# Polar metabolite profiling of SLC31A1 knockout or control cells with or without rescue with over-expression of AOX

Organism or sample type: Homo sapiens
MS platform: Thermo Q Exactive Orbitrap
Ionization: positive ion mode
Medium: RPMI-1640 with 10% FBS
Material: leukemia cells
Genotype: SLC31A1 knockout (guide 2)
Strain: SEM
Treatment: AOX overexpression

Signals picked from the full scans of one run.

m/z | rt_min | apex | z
406.774 | 18.53 | 5.1e4 | -
526.716 | 18.53 | 4.7e4 | -
360.813 | 18.53 | 4.2e4 | -
160.847 | 18.53 | 4.2e4 | -
712.710 | 18.53 | 3.8e4 | -
420.750 | 18.53 | 3.6e4 | -
152.071 | 18.53 | 3.4e4 | -
144.138 | 18.53 | 3.3e4 | -
734.694 | 18.53 | 3.3e4 | -
126.128 | 18.53 | 3.2e4 | -
566.706 | 18.53 | 2.7e4 | -
114.055 | 18.53 | 2.6e4 | -
382.795 | 18.55 | 8.7e4 | -
340.803 | 18.55 | 6.2e4 | -
678.699 | 18.55 | 6.1e4 | -
886.683 | 18.55 | 5.5e4 | -
122.946 | 18.55 | 4.5e4 | -
536.784 | 18.55 | 3.5e4 | -
824.684 | 18.55 | 3.4e4 | -
696.736 | 18.58 | 7.4e4 | -
156.945 | 18.58 | 6.6e4 | -
512.740 | 18.58 | 4.6e4 | -
756.671 | 18.58 | 3.5e4 | -
694.674 | 18.58 | 3.4e4 | -
153.091 | 18.58 | 3.3e4 | -
322.857 | 18.58 | 3.2e4 | -
188.129 | 18.58 | 2.7e4 | -
290.269 | 18.58 | 2.5e4 | -
222.113 | 18.60 | 3.0e4 | -
161.165 | 18.60 | 2.8e4 | -
716.657 | 18.60 | 2.6e4 | -
123.055 | 18.63 | 2.2e5 | -
152.047 | 18.63 | 1.5e5 | -
279.159 | 18.63 | 1.1e5 | -
160.910 | 18.63 | 6.4e4 | -
241.155 | 18.63 | 3.9e4 | -
139.087 | 18.63 | 2.8e4 | -
139.050 | 18.63 | 2.8e4 | -
172.097 | 18.63 | 2.5e4 | -
73.065 | 18.66 | 3.3e4 | -
133.069 | 18.66 | 2.5e4 | -
228.232 | 18.68 | 3.6e4 | -
778.738 | 18.68 | 3.0e4 | -
167.154 | 18.68 | 2.6e4 | -
812.656 | 18.68 | 2.5e4 | -
96.044 | 18.73 | 4.1e4 | -
397.850 | 18.73 | 2.5e4 | -
128.950 | 18.76 | 9.8e4 | -
136.112 | 18.76 | 2.7e4 | -
842.704 | 18.78 | 2.9e4 | -
792.735 | 18.78 | 2.8e4 | -
122.006 | 18.78 | 2.8e4 | -
75.100 | 18.78 | 2.5e4 | -
230.140 | 18.81 | 2.9e4 | -
710.816 | 18.81 | 2.9e4 | -
960.697 | 18.81 | 2.6e4 | -
195.123 | 18.84 | 1.0e5 | -
846.745 | 18.84 | 2.6e4 | -
155.107 | 18.84 | 2.5e4 | -
730.709 | 18.84 | 2.4e4 | -
194.118 | 18.86 | 8.8e4 | -
213.160 | 18.86 | 6.8e4 | -
674.741 | 18.89 | 6.4e4 | -
652.765 | 18.89 | 6.1e4 | -
160.016 | 18.89 | 3.4e4 | -
720.773 | 18.89 | 3.4e4 | -
88.076 | 18.91 | 3.0e5 | -
424.863 | 18.91 | 1.5e5 | -
486.864 | 18.91 | 8.6e4 | -
104.071 | 18.91 | 7.9e4 | -
692.779 | 18.91 | 7.7e4 | -
608.776 | 18.91 | 7.2e4 | -
508.846 | 18.91 | 6.7e4 | -
548.866 | 18.91 | 5.1e4 | -
129.102 | 18.91 | 3.9e4 | -
938.723 | 18.91 | 3.8e4 | -
464.817 | 18.91 | 2.9e4 | -
486.838 | 18.94 | 1.7e5 | -
570.845 | 18.94 | 7.2e4 | -
654.826 | 18.94 | 5.8e4 | -
632.844 | 18.94 | 5.2e4 | -
658.772 | 18.94 | 4.5e4 | -
160.060 | 18.94 | 4.1e4 | -
922.747 | 18.94 | 3.9e4 | -
782.770 | 18.94 | 3.6e4 | -
798.744 | 18.94 | 3.6e4 | -
916.738 | 18.94 | 3.2e4 | -
184.074 | 18.94 | 3.1e4 | -
694.841 | 18.94 | 2.7e4 | -
420.866 | 18.94 | 2.5e4 | -
888.739 | 18.94 | 2.4e4 | -
884.788 | 18.94 | 2.4e4 | -
402.881 | 18.97 | 1.5e5 | -
630.781 | 18.97 | 6.7e4 | -
530.830 | 18.97 | 5.3e4 | -
838.758 | 18.97 | 4.4e4 | -
754.777 | 18.97 | 4.4e4 | -
341.884 | 18.97 | 3.1e4 | -
800.806 | 18.97 | 2.8e4 | -
738.807 | 18.97 | 2.7e4 | -
552.812 | 18.99 | 1.3e5 | -
614.806 | 18.99 | 4.8e4 | -
804.755 | 18.99 | 4.3e4 | -
776.761 | 18.99 | 3.5e4 | -
176.092 | 18.99 | 3.4e4 | -
906.771 | 18.99 | 2.5e4 | -
121.028 | 18.99 | 2.4e4 | -
446.845 | 19.02 | 3.0e5 | -
228.196 | 19.02 | 1.4e5 | -
636.790 | 19.02 | 5.0e4 | -
592.802 | 19.02 | 4.8e4 | -
286.928 | 19.02 | 4.6e4 | -
820.729 | 19.02 | 3.9e4 | -
944.723 | 19.02 | 3.2e4 | -
378.878 | 19.02 | 3.1e4 | -
199.170 | 19.02 | 2.8e4 | -
434.333 | 19.02 | 2.7e4 | -
214.091 | 19.02 | 2.6e4 | -
592.827 | 19.04 | 6.3e4 | -
698.788 | 19.04 | 4.8e4 | -
202.180 | 19.04 | 3.7e4 | -
269.099 | 19.04 | 3.3e4 | -
709.785 | 19.04 | 2.6e4 | -
984.746 | 19.04 | 2.6e4 | -
144.982 | 19.07 | 1.1e5 | -
676.804 | 19.07 | 5.0e4 | -
900.764 | 19.07 | 4.5e4 | -
716.825 | 19.07 | 4.5e4 | -
146.980 | 19.07 | 3.8e4 | -
816.782 | 19.07 | 3.4e4 | -
192.131 | 19.07 | 2.7e4 | -
172.116 | 19.07 | 2.6e4 | -
312.907 | 19.07 | 2.5e4 | -
358.892 | 19.07 | 2.5e4 | -
354.894 | 19.07 | 2.4e4 | -
526.883 | 19.10 | 6.1e4 | -
124.039 | 19.10 | 3.6e4 | -
156.138 | 19.10 | 2.7e4 | -
394.852 | 19.10 | 2.6e4 | -
169.086 | 19.10 | 2.5e4 | -
398.871 | 19.12 | 2.6e4 | -
153.066 | 19.12 | 2.5e4 | -
484.895 | 19.17 | 5.3e4 | -
206.943 | 19.17 | 3.3e4 | -
120.066 | 19.20 | 4.4e4 | -
358.879 | 19.20 | 2.5e4 | -
292.908 | 19.23 | 4.2e4 | -
142.086 | 19.23 | 2.4e4 | -
244.191 | 19.28 | 7.9e4 | -
208.154 | 19.28 | 5.2e4 | -
251.185 | 19.30 | 5.8e4 | -
159.186 | 19.30 | 3.1e4 | -
155.082 | 19.33 | 4.0e4 | -
480.817 | 19.33 | 2.8e4 | -
240.931 | 19.36 | 2.7e4 | -
163.133 | 19.38 | 1.1e5 | -
175.090 | 19.41 | 3.9e4 | -
374.853 | 19.41 | 2.7e4 | -
144.066 | 19.51 | 3.0e4 | -
404.823 | 19.51 | 2.4e4 | -
308.881 | 19.54 | 4.8e4 | -
190.108 | 19.56 | 5.0e4 | -
234.923 | 19.59 | 3.2e4 | -
338.852 | 19.59 | 2.9e4 | -
202.918 | 19.62 | 5.8e4 | -
194.085 | 19.62 | 3.2e4 | -
120.024 | 19.62 | 2.9e4 | -
168.123 | 19.62 | 2.5e4 | -
322.878 | 19.67 | 3.3e4 | -
416.829 | 19.67 | 2.6e4 | -
284.920 | 19.67 | 2.5e4 | -
226.937 | 19.70 | 5.4e4 | -
242.910 | 19.70 | 4.3e4 | -
191.164 | 19.70 | 2.6e4 | -
218.949 | 19.72 | 1.1e5 | -
141.066 | 19.72 | 2.8e4 | -
294.227 | 19.72 | 2.8e4 | -
154.044 | 19.75 | 5.5e4 | -
382.843 | 19.75 | 2.8e4 | -
316.870 | 19.75 | 2.7e4 | -
312.900 | 19.77 | 6.9e4 | -
102.013 | 19.77 | 3.2e4 | -
137.050 | 19.80 | 7.3e4 | -
240.142 | 19.80 | 2.8e4 | -
390.876 | 19.83 | 6.9e4 | -
394.846 | 19.83 | 3.5e4 | -
162.076 | 19.83 | 2.9e4 | -
202.922 | 19.83 | 2.6e4 | -
203.956 | 19.83 | 2.5e4 | -
166.065 | 19.85 | 4.3e4 | -
400.855 | 19.85 | 4.1e4 | -
298.993 | 19.85 | 2.5e4 | -
237.993 | 19.88 | 6.0e4 | -
375.902 | 19.88 | 2.5e4 | -
273.960 | 19.90 | 6.2e4 | -
198.001 | 19.93 | 8.8e4 | -
378.872 | 19.93 | 8.4e4 | -
119.040 | 19.93 | 7.8e4 | -
362.897 | 19.93 | 6.8e4 | -
215.028 | 19.93 | 4.2e4 | -
